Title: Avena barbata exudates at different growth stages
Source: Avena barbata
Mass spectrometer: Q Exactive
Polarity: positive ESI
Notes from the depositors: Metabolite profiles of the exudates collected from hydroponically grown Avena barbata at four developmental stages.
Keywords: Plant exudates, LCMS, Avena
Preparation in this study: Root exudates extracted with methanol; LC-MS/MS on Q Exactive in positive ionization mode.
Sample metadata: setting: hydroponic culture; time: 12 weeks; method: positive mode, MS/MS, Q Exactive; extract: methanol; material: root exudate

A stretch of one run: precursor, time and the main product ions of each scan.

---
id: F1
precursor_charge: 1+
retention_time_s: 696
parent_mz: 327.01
Mz: [98.9851, 174.9930, 216.9884, 251.0011, 327.0090]
ab: [100, 54, 4, 21, 3]

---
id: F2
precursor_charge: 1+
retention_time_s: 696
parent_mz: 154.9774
Mz: [58.0663, 69.9621, 71.9413, 95.0613, 113.9518, 131.9620, 149.9726, 154.9778]
ab: [2, 7, 3, 13, 2, 65, 100, 9]

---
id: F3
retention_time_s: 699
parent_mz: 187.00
Mz: [83.0864, 88.0225, 104.9931, 105.0488, 130.9395, 141.1028, 142.0689, 163.0190, 181.0289]
ab: [15, 88, 100, 5, 2, 4, 5, 4, 4]

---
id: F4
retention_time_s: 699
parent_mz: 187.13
Mz: [83.0865, 88.0225, 104.9931, 130.9391, 141.1028, 142.0691, 187.1270]
ab: [10, 73, 84, 2, 2, 5, 100]

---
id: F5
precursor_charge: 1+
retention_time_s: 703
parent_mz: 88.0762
Mz: [70.0662, 72.0454, 72.0818, 88.0766]
ab: [24, 12, 22, 100]

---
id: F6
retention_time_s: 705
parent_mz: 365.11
Mz: [185.0427, 203.0533, 365.1067]
ab: [10, 15, 100]

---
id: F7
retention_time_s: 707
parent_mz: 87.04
Mz: [53.0034, 68.0505, 69.0346, 70.0378, 70.0662]
ab: [5, 6, 100, 9, 29]

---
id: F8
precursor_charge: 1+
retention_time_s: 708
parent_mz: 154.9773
Mz: [58.0663, 59.0740, 69.9620, 95.0613, 109.1015, 131.9620, 149.9726, 154.9780]
ab: [3, 3, 6, 13, 2, 63, 100, 9]

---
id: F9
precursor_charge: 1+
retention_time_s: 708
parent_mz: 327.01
Mz: [98.9850, 174.9929, 251.0012, 327.0104]
ab: [100, 57, 23, 5]

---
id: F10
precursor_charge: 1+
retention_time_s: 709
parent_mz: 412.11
Mz: [59.0615, 60.0567, 104.0716, 309.0421, 310.0378]
ab: [100, 20, 2, 16, 4]

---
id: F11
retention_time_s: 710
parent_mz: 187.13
Mz: [62.9827, 83.0865, 88.0224, 104.9931, 105.0487, 142.0690, 187.1269]
ab: [5, 9, 72, 77, 4, 5, 100]

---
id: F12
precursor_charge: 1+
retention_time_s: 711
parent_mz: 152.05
Mz: [57.9692, 58.0662, 59.0741, 89.0607, 109.0381, 122.1097, 150.0014, 152.0478]
ab: [1, 11, 15, 4, 1, 1, 1, 100]

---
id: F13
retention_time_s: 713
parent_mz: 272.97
Mz: [103.0492, 109.8935, 148.0349, 188.0283, 272.9702]
ab: [8, 7, 69, 8, 100]

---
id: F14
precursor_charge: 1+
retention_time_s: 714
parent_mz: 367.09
Mz: [59.0615, 60.0567, 174.0395, 309.0414]
ab: [100, 13, 2, 11]

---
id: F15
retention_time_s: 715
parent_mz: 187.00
Mz: [62.9828, 83.0864, 88.0225, 104.9931, 142.0689, 163.0189, 181.0295]
ab: [4, 13, 81, 100, 5, 5, 6]

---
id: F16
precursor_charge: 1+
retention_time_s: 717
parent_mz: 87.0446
Mz: [53.0033, 68.0506, 69.0346, 70.0379, 70.0662, 87.0450]
ab: [4, 5, 85, 10, 13, 100]

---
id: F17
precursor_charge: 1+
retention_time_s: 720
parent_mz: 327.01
Mz: [98.9851, 174.9929, 251.0015, 327.0086]
ab: [100, 61, 25, 3]

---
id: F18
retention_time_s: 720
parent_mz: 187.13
Mz: [83.0864, 88.0225, 104.9932, 105.0490, 142.0688, 187.1271]
ab: [9, 73, 92, 4, 3, 100]

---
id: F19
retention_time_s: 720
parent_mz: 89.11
Mz: [70.0662, 71.0697, 72.0455, 72.0819, 73.0851]
ab: [18, 2, 28, 100, 3]

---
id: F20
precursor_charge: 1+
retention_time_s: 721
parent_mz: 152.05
Mz: [58.0662, 59.0741, 59.8992, 73.9832, 89.0609, 129.9338, 134.0602, 152.0479]
ab: [11, 13, 1, 1, 6, 1, 1, 100]

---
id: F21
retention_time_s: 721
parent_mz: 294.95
Mz: [83.9076, 88.0764, 157.0502, 184.0200, 203.0921, 212.8105, 225.0443, 240.0829, 276.7923, 294.9531]
ab: [2, 2, 12, 19, 3, 3, 3, 12, 3, 100]

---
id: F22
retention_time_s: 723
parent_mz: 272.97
Mz: [152.1478, 212.8801, 272.9708]
ab: [2, 3, 100]

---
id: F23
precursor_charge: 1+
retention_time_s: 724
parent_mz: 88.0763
Mz: [70.0662, 71.0696, 72.0455, 72.0818, 88.0767]
ab: [24, 1, 8, 26, 100]

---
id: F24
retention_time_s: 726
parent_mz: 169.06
Mz: [72.0455, 81.0709, 89.0609, 109.0653, 124.0377, 127.0623, 145.9648, 151.0485, 152.0325, 152.0713, 169.0590]
ab: [2, 3, 2, 2, 3, 34, 3, 100, 55, 7, 23]

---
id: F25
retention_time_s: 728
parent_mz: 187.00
Mz: [83.0866, 88.0225, 104.9931, 105.0489, 142.0691, 163.0192, 181.0293]
ab: [11, 90, 100, 3, 5, 4, 4]

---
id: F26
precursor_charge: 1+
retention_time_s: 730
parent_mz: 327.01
Mz: [98.9851, 174.9929, 251.0019, 327.0086]
ab: [100, 63, 21, 3]

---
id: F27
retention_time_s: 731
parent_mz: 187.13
Mz: [83.0865, 88.0225, 104.9932, 142.0690, 187.1271]
ab: [8, 78, 94, 4, 100]

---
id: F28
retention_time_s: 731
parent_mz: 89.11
Mz: [70.0662, 72.0455, 72.0819, 73.0851]
ab: [16, 23, 100, 3]

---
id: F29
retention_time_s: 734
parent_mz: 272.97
Mz: [120.9420, 191.0410, 272.9706]
ab: [3, 12, 100]

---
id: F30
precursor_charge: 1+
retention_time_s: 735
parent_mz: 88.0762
Mz: [70.0662, 71.0695, 72.0454, 72.0818, 88.0766]
ab: [23, 1, 7, 26, 100]
